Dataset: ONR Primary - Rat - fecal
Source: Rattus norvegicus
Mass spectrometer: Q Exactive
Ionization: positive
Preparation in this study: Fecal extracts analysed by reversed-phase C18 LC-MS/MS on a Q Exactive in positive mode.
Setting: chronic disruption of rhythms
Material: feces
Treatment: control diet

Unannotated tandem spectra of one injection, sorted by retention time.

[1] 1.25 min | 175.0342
57.9497 4
88.0221 7
92.9006 5
113.9641 6
117.8527 4
130.0331 4
146.0602 100
147.0644 9
151.9380 20
156.1025 23
175.0351 16

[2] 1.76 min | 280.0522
52.9186 5
133.9932 6
136.9773 7
262.0407 16
280.0530 100

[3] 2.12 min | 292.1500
59.0176 6
86.0965 7
213.0935 6
246.1478 53
274.1432 100

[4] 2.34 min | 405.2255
65.8830 6
72.0810 6
84.0582 5
86.0969 9
102.9132 5
122.8548 5
152.1598 6
247.7205 6
387.2108 11
405.2265 100

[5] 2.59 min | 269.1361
72.0809 5
120.9162 4
235.7315 4
269.1358 100

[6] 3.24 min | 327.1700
148.0734 29
184.0741 4
202.0840 100
203.0873 9
283.1775 3
327.1690 22

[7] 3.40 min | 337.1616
71.8953 4
109.1019 5
119.0855 6
121.1012 5
135.1171 5
153.0908 5
161.0963 6
173.0965 5
186.1032 4
213.1278 4
319.1541 10
337.1628 100

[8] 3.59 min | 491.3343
86.0965 25
136.9798 7
454.4458 7
491.3412 100

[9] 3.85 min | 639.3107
212.0661 58
213.0690 2
224.0662 79
224.0884 3
225.0701 2
337.1497 6
345.1555 100
346.1598 9
389.1455 47
390.1504 2
470.2383 16
514.2289 35
515.2324 3
639.3121 8

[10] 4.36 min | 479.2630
69.9404 3
75.0269 5
107.0861 4
108.0482 4
121.1021 3
126.0222 3
135.1177 3
148.0738 23
197.2352 3
199.1476 3
202.0840 100
213.1657 3
315.1684 20
327.1661 26
355.2676 3
416.3186 12
439.3629 3
479.2635 26

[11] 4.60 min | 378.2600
109.1015 3
195.1168 9
227.1436 2
237.1638 3
251.1793 28
267.1754 10
269.1613 3
269.1902 65
270.1944 3
297.1856 11
315.1954 38
316.2012 3
337.1775 100
338.1815 10
349.2563 3
355.1886 55
356.1915 8
361.2534 6

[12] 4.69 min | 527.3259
51.0819 4
75.0267 25
84.0902 4
108.0813 6
150.0924 7
185.0818 5
328.2009 6
342.2183 100
370.2127 9
384.2300 23
388.2217 9
402.2387 26
527.3328 86

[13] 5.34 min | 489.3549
54.9667 40
81.0705 100
86.0965 75
95.0855 72
101.9274 51
105.0996 53
107.0859 66
109.1014 57
121.1016 65
125.0964 66
132.1020 52
179.9151 57
319.2111 61

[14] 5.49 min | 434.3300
81.0704 77
121.1007 59
149.0965 76
159.1164 77
187.1489 100
249.8463 61
275.2012 83
350.2870 72
399.3260 92

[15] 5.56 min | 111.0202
55.0548 3
56.9652 4
69.0702 3
70.9422 3
72.9376 4
77.9991 9
83.0603 2
87.0042 100
88.0044 36
89.0020 7
90.9478 2
96.0094 7
97.0096 25

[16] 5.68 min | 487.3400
75.0846 5
107.0856 7
109.1009 7
165.0901 5
300.9232 7
420.2790 6
487.3462 100

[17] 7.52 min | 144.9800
62.9295 18
103.9557 11
121.9663 100
144.9823 5

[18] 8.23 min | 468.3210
64.9776 2
69.9226 2
90.9347 3
94.0755 2
172.0499 14
184.8886 3
187.0357 3
253.1537 3
319.2607 23
409.2948 3
468.3209 100

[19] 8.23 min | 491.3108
90.9770 8
141.0731 5
341.2427 31
491.3119 100

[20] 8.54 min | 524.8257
84.0323 6
184.8890 100
242.2963 8
252.8761 69
320.8641 36

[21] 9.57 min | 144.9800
62.9295 17
103.9556 11
121.9662 100
144.9822 6

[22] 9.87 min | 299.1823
61.9297 6
80.0659 8
90.9768 26
162.9982 11
299.1815 100

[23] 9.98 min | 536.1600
73.0472 14
91.0574 22
149.0450 19
167.0557 43
195.9701 15
223.0644 6
225.0434 6
239.0954 10
263.9576 11
281.0508 12
282.0521 2
283.0309 6
299.0615 100
300.0612 8
331.9458 6
344.9760 12
359.0289 9
415.0368 9

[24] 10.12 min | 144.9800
62.9295 20
103.9556 12
121.9662 100
144.9822 6

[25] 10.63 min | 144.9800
62.9295 20
103.9556 12
121.9662 100
144.9822 6

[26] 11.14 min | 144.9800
62.9295 17
103.9556 12
121.9662 100
144.9823 6

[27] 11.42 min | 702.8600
59.9421 3
73.1014 5
90.9767 69
158.9645 66
226.9516 100
362.9272 5
395.7226 5
531.3348 5
596.7050 5

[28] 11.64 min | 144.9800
62.9295 18
103.9556 13
121.9662 100
144.9822 6

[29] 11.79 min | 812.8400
64.9779 44
90.9767 9
158.9649 7
200.9524 100
226.9517 9
336.9273 25
404.9150 8

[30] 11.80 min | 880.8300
64.9778 38
90.9768 12
158.9642 12
200.9524 100
226.9518 10
336.9271 29
404.9136 4
456.8636 2
472.9062 3
487.0845 2
567.4677 2
770.0884 2

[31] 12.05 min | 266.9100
84.9597 8
102.0555 4
174.9004 8
192.9112 25
202.8744 6
202.8957 25
210.9213 8
220.8842 25
220.9066 100
220.9278 7
221.9140 5
235.1023 4
237.9067 7
238.9168 20
241.9033 5
243.8998 19
243.9225 6
248.9012 5

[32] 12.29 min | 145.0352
62.9296 10
78.9973 2
84.9599 60
97.0078 7
102.9704 10
103.9558 5
104.0088 3
120.9809 4
121.9663 56
122.0193 100
126.9553 3
145.0355 2
